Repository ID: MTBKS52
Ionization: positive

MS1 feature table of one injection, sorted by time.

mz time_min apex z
157.031 2.36 7.1e0 -
461.230 2.36 2.0e0 -
376.181 2.37 8.1e0 -
141.055 2.37 7.1e0 -
202.976 2.38 4.1e0 -
100.111 2.38 3.0e0 -
186.959 2.38 2.3e1 -
130.968 2.39 4.3e1 -
461.230 2.39 2.0e0 -
268.109 2.40 3.0e0 -
129.116 2.41 2.0e0 -
300.172 2.42 2.2e1 -
131.984 2.43 4.1e0 -
193.934 2.43 4.1e0 -
161.969 2.43 2.0e0 -
111.024 2.44 2.5e1 -
108.972 2.44 3.0e0 -
120.075 2.45 3.9e0 -
140.971 2.45 3.0e0 -
188.994 2.46 2.0e0 -
102.091 2.47 7.1e0 -
554.445 2.47 4.1e0 -
117.938 2.48 9.5e0 -
110.020 2.49 5.1e0 -
332.182 2.49 5.1e0 -
128.955 2.49 4.9e1 -
454.211 2.51 6.1e0 -
139.972 2.51 5.3e0 -
100.503 2.54 6.1e0 -
121.089 2.55 7.5e1 -
131.053 2.55 3.6e1 -
107.050 2.55 7.1e0 -
167.099 2.55 8.8e1 -
452.172 2.56 2.9e1 -
434.847 2.57 2.7e0 -
158.967 2.60 8.1e1 -
139.024 2.60 1.1e1 -
185.942 2.61 3.0e0 -
141.967 2.63 5.2e1 -
466.193 2.65 4.1e0 -
114.073 2.66 1.2e1 -
155.969 2.66 3.0e0 -
120.101 2.67 4.1e0 -
115.965 2.70 1.2e1 -
117.975 2.70 5.1e0 -
458.241 2.70 2.0e0 -
175.048 2.71 4.1e0 -
491.206 2.71 3.0e0 -
108.952 2.71 2.0e0 -
100.504 2.72 5.1e0 -
113.965 2.73 5.3e1 -
112.962 2.73 8.1e0 -
149.064 2.73 3.0e0 -
359.212 2.73 2.0e0 -
117.934 2.74 5.8e0 -
139.962 2.74 5.1e0 -
128.046 2.74 4.1e0 -
138.969 2.74 3.0e0 -
177.055 2.75 1.6e1 -
113.970 2.76 5.7e1 -
130.971 2.76 5.4e1 -
110.023 2.76 8.1e0 -
116.082 2.76 7.0e0 -
102.099 2.76 6.1e0 -
169.012 2.76 3.0e0 -
126.961 2.77 5.1e0 -
157.037 2.77 3.0e0 -
404.157 2.77 8.0e1 -
361.033 2.77 3.0e0 -
158.966 2.78 8.2e1 -
213.155 2.78 4.1e0 -
403.244 2.78 2.0e0 -
122.088 2.78 2.0e0 -
158.968 2.81 7.0e1 -
186.964 2.81 2.9e1 -
143.963 2.81 9.1e0 -
147.043 2.82 3.0e0 -
157.044 2.82 5.1e0 -
290.117 2.82 2.0e0 -
128.953 2.83 3.8e1 -
110.031 2.85 1.0e1 -
170.094 2.85 4.1e0 -
102.092 2.86 8.0e0 -
159.972 2.86 7.8e0 -
193.921 2.87 4.1e0 -
140.041 2.87 3.0e0 -
403.062 2.87 2.0e0 -
117.938 2.88 1.0e1 -
211.063 2.88 2.0e0 -
112.965 2.89 1.4e1 -
137.982 2.89 5.1e0 -
141.963 2.90 4.3e1 -
147.063 2.90 6.0e0 -
130.015 2.92 7.1e0 -
126.955 2.92 5.1e0 -
258.873 2.93 4.1e0 -
110.025 2.93 1.0e1 -
102.090 2.96 1.3e1 -
330.073 2.96 5.1e0 -
113.967 2.98 5.5e1 -
